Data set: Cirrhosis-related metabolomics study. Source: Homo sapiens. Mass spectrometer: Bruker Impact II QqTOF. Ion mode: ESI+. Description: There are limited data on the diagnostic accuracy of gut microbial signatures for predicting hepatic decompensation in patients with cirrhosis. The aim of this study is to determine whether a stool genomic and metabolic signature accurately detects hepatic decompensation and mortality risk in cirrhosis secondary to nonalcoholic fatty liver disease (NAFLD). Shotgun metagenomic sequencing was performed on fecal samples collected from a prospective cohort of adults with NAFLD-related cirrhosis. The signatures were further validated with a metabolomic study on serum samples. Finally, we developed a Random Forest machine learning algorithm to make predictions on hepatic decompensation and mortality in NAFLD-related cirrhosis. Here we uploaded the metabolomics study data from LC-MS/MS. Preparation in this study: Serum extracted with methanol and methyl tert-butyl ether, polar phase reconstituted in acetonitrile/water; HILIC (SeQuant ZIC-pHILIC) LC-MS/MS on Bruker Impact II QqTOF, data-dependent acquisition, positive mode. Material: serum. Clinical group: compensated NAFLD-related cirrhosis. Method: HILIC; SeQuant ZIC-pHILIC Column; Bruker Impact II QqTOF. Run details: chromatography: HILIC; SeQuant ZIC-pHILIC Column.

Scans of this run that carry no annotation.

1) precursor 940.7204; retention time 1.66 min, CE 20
634.1601;15
633.1569;46
429.1194;19
428.1161;100
223.0751;77
206.0502;24

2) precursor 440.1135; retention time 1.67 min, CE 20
421.2724;100
237.0901;52
235.0753;36
223.0745;57
220.0656;69
218.0496;47
206.0490;84
155.0116;69

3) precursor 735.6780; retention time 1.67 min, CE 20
223.0752;100

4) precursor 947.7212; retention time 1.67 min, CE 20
633.1622;37
428.1171;100
223.0760;74

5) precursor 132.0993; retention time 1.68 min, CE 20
86.0965;100

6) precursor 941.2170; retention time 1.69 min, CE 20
838.2023;14
635.1533;11
634.1691;17
633.6606;17
633.1594;54
430.1113;17
429.1165;19
428.1169;100
411.0894;18
223.0743;75
206.0483;26

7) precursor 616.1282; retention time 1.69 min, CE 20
410.2692;100
393.2419;70

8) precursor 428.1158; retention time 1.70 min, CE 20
225.0721;2
224.0780;5
223.0748;52
208.0477;3
207.0524;8
206.0484;100

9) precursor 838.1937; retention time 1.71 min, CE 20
635.1602;5
634.1612;5
633.1591;16
616.1304;3
431.1151;2
430.1147;9
429.1198;15
428.1167;87
413.0890;2
412.0957;4
411.0895;18
225.0732;4
224.0776;9
223.0751;100
206.0490;18

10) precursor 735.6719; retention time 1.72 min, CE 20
223.0755;100

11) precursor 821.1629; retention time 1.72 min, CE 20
410.2701;100
223.0750;43

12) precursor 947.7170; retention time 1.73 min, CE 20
633.1615;48
428.1148;80
223.0747;100
206.0486;55

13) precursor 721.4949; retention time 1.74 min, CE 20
664.4623;37
663.4550;100
607.3898;19

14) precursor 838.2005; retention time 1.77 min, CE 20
635.1599;3
634.1588;5
633.1587;12
616.1271;4
430.1115;8
429.1194;15
428.1165;83
412.0917;4
411.0890;17
225.0705;5
224.0779;9
223.0751;100
206.0485;16

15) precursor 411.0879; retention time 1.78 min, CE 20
394.2475;23
393.2433;92
239.2397;22
206.0483;21
155.0108;100

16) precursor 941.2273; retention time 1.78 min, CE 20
633.1575;68
430.1144;20
429.1188;23
428.1165;100
411.0920;30
223.0748;72
206.0485;31

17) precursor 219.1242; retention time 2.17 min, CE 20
113.0600;100

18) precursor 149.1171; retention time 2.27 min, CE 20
73.0643;100

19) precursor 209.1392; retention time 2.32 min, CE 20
117.0923;100
95.0858;84
67.0539;70

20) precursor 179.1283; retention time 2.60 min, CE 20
177.0913;100

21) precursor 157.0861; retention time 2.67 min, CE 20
95.0864;100

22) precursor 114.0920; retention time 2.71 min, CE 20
114.0918;100
70.0654;33

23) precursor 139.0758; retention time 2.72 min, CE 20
97.0652;100

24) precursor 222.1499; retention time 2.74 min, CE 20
181.0864;100

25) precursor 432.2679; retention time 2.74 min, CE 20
417.2596;3
416.2583;14
415.2549;69
399.2382;3
229.1435;5
221.1393;3
177.1129;17
134.0901;4
133.0868;67
131.0713;2
119.0863;2
103.0393;3
90.0633;4
89.0599;100
87.0444;5

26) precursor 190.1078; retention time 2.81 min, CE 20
155.0711;75
137.0608;100
110.0611;97
109.0652;67
109.0537;57
81.0699;68

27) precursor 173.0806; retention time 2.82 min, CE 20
109.1006;87
67.0547;100

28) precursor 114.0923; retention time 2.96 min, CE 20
114.0920;100
114.0665;12

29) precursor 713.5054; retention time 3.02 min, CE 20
301.1198;64
191.1273;21
177.1137;27
159.1391;18
147.1036;36
145.1233;17
133.0865;65
117.0927;16
103.0762;55
89.0603;100
87.0804;17

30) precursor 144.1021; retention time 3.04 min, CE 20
126.0917;100

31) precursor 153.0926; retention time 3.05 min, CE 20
109.0768;100

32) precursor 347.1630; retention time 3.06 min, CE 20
347.1610;100
315.1345;62
273.1247;64
255.1133;27
109.0651;21

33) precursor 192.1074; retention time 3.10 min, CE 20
133.0878;17
130.0658;20
128.1076;51
89.0596;100

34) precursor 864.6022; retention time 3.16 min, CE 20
603.5321;47
583.2586;51
191.1276;49
177.1132;38
147.1030;46
133.0868;73
103.0761;84
101.0972;34
101.0606;40
89.0603;100

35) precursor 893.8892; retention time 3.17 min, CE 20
583.2547;100
147.1025;35
133.0858;46
103.0755;71
89.0599;60

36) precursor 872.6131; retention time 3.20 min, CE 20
600.5057;33
599.5049;100
584.2557;21
583.2569;26
177.1120;21
159.1385;20
147.1010;21
145.1231;21
133.0868;55
103.0762;39
89.0602;53

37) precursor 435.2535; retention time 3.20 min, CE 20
416.3196;40
401.2177;55
399.2387;65
383.2082;35
337.2751;41
257.1754;69
230.1469;26
229.1440;100
119.0872;33

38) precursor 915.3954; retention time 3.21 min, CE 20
585.2671;10
584.2592;36
583.2560;100
147.1021;7
133.0872;10
89.0596;15

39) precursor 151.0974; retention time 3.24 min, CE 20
95.0599;100

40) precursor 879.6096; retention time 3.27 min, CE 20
864.5746;11
863.5587;15
605.5510;26
604.5379;47
603.5391;100
602.5227;16
601.5190;33
600.5062;34
599.5026;41
583.2556;20
333.1446;22
147.1034;13
133.0862;20
103.0750;11
89.0599;28

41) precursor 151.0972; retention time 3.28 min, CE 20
89.0593;100

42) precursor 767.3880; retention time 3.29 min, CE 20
767.3868;3
765.3420;3
583.2564;4
335.1487;3
334.1482;17
333.1457;100
315.1328;3
205.1438;3
191.1285;6
177.1119;4
147.1019;7
133.0867;11
129.0917;3
103.0756;9
101.0970;4
101.0600;3
89.0600;14
87.0809;3

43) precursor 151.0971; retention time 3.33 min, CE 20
89.0602;100

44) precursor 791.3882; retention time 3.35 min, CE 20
791.3903;3
334.1474;19
333.1445;100
235.1541;2
191.1276;4
177.1129;4
147.1022;6
145.1237;4
133.0865;9
129.0927;3
117.0919;3
103.0756;7
101.0961;3
101.0614;2
89.0602;14
87.0806;3
87.0434;3
73.0651;2

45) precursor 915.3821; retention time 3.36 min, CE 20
586.2658;2
585.2641;11
584.2616;40
583.2550;100
334.1488;2
333.1459;10
89.0596;3

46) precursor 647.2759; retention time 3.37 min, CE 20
334.1477;21
333.1438;100
316.1385;4
315.1339;23
299.1393;5
191.1278;3
133.0877;7
103.0767;6
89.0600;7

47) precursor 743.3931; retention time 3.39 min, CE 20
411.1254;4
335.1508;3
334.1481;18
333.1447;100
205.1427;4
191.1286;4
177.1143;4
161.1175;3
147.1026;8
133.0864;14
115.1120;3
103.0758;10
101.0959;4
101.0596;5
89.0600;22
87.0807;4
87.0445;4
85.0649;3

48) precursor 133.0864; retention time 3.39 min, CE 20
86.0971;100

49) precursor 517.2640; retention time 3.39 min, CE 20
334.1484;20
333.1442;100
315.1338;7
186.1325;9
185.1292;79
126.0917;4

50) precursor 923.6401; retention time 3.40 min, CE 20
583.2599;66
333.1450;100
133.0862;37
103.0759;44
89.0601;46

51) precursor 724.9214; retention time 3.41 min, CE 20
334.1471;17
333.1443;100
315.1328;14
249.1710;6
205.1440;8
191.1300;15
177.1142;12
147.1035;25
145.1226;7
133.0871;32
117.0916;8
103.0759;26
101.0965;12
101.0607;8
89.0599;50
87.0811;13

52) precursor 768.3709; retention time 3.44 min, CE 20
584.2626;2
583.2568;7
335.1509;3
334.1478;18
333.1449;100
191.1290;4
177.1124;3
147.1034;5
133.0869;7
103.0759;6
101.0603;2
89.0599;12
87.0811;2
87.0445;2

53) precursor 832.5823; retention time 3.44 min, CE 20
832.5780;22
583.2549;33
333.1442;92
191.1283;30
177.1128;25
159.1394;24
147.1030;61
133.0867;100
131.1081;23
117.0924;21
115.1124;27
103.0756;52
101.0605;21
89.0599;93
87.0807;22

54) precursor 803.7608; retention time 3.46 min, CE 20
583.2569;25
471.1765;52
333.1436;72
191.1293;28
177.1141;30
147.1033;40
133.0865;74
131.1070;19
117.0917;18
115.1118;23
103.0757;75
101.0960;25
101.0600;21
89.0601;100
87.0804;22
73.0655;17

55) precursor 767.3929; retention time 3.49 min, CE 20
767.3893;3
584.2646;2
583.2547;7
335.1501;3
334.1479;21
333.1451;100
205.1468;2
191.1289;3
177.1147;3
147.1017;4
133.0864;8
117.0913;2
115.1109;2
103.0757;6
101.0602;3
89.0600;11

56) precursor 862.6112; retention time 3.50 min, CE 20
583.2574;62
333.1440;77
191.1294;42
177.1128;35
159.1404;31
147.1010;42
133.0866;85
115.1127;33
103.0755;80
89.0600;100

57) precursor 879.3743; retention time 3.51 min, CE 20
605.5446;27
604.5415;47
603.5376;100
602.5197;19
601.5176;40
599.5045;36
583.2595;29
547.2183;19
333.1463;69
177.1125;19
159.1390;25
147.1017;35
133.0871;49
103.0762;36
89.0602;77

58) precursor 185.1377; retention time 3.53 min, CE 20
143.1190;14
127.0956;8
126.0921;100
125.1081;14
100.0761;8
98.0604;24
70.0655;2

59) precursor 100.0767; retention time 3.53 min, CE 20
100.0760;100

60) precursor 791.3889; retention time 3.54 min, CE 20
791.3860;3
335.1481;2
334.1481;19
333.1448;100
191.1299;3
177.1131;3
159.1398;2
147.1026;5
145.1224;2
133.0876;8
117.0906;2
103.0754;6
101.0963;3
101.0606;2
89.0601;11

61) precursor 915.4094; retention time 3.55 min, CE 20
585.2638;8
584.2596;38
583.2574;100
333.1456;7
133.0864;2
89.0599;4

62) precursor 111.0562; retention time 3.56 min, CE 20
111.0562;100

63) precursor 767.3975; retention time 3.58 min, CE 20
767.3938;4
584.2612;3
583.2551;9
335.1489;2
334.1476;19
333.1447;100
191.1292;3
177.1141;2
159.1386;2
147.1022;8
133.0873;9
131.1082;2
117.0911;2
103.0753;8
101.0963;3
101.0600;3
89.0600;14
87.0447;2

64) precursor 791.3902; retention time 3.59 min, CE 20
791.3904;4
583.2591;2
335.1496;2
334.1481;16
333.1443;100
191.1279;4
177.1127;4
147.1032;5
145.1227;2
133.0869;8
117.0921;3
115.1127;2
103.0754;8
101.0601;3
89.0601;11
87.0811;2
87.0442;2
73.0288;2

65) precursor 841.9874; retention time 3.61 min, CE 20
583.2590;29
334.1480;19
333.1464;100
191.1287;30
177.1133;37
159.1394;23
147.1026;47
145.1241;35
133.0870;85
117.0913;20
103.0752;57
101.0969;23
89.0597;87

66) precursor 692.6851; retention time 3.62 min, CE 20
334.1474;13
333.1442;61
238.0908;40
191.1284;24
177.1127;21
161.1176;17
147.1020;37
133.0868;52
117.0917;12
103.0753;57
101.0963;16
101.0593;25
89.0605;100

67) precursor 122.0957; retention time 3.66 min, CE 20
122.0972;100

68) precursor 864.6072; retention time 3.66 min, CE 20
584.2617;30
583.2592;64
333.1469;26
205.1428;37
191.1289;38
147.1026;54
145.1236;26
133.0871;80
103.0763;71
101.0594;32
89.0601;100
87.0807;43

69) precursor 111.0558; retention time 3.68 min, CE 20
111.0556;100
83.0600;66

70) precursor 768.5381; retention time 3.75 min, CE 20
768.5413;4
765.7437;3
583.2581;4
334.1495;19
333.1443;100
191.1286;6
177.1136;6
161.1174;3
159.1398;4
147.1022;9
145.1244;3
133.0869;18
129.0924;3
103.0756;10
101.0963;3
101.0599;3
89.0598;20
87.0807;3

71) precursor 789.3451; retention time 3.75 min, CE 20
583.2581;4
334.1483;16
333.1447;100
205.1455;3
191.1295;9
177.1118;5
161.1177;3
159.1380;4
147.1029;10
145.1240;4
133.0866;19
103.0755;15
101.0959;6
101.0607;4
89.0599;26
87.0811;5
87.0443;3
73.0286;3

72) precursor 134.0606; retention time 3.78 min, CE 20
134.0609;100
106.0655;45

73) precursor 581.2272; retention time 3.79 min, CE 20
579.3449;5
563.2283;5
539.2601;4
538.2548;11
537.2488;21
523.2333;11
522.2285;15
509.2218;6
466.3029;5
299.1378;6
298.1276;11
297.1232;51
296.1112;20
295.1078;100
254.1007;5
253.0976;28
133.0861;4
89.0600;5

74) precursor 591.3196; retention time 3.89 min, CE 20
393.2415;36
313.2735;26
182.0768;10
181.0729;100
155.0122;11
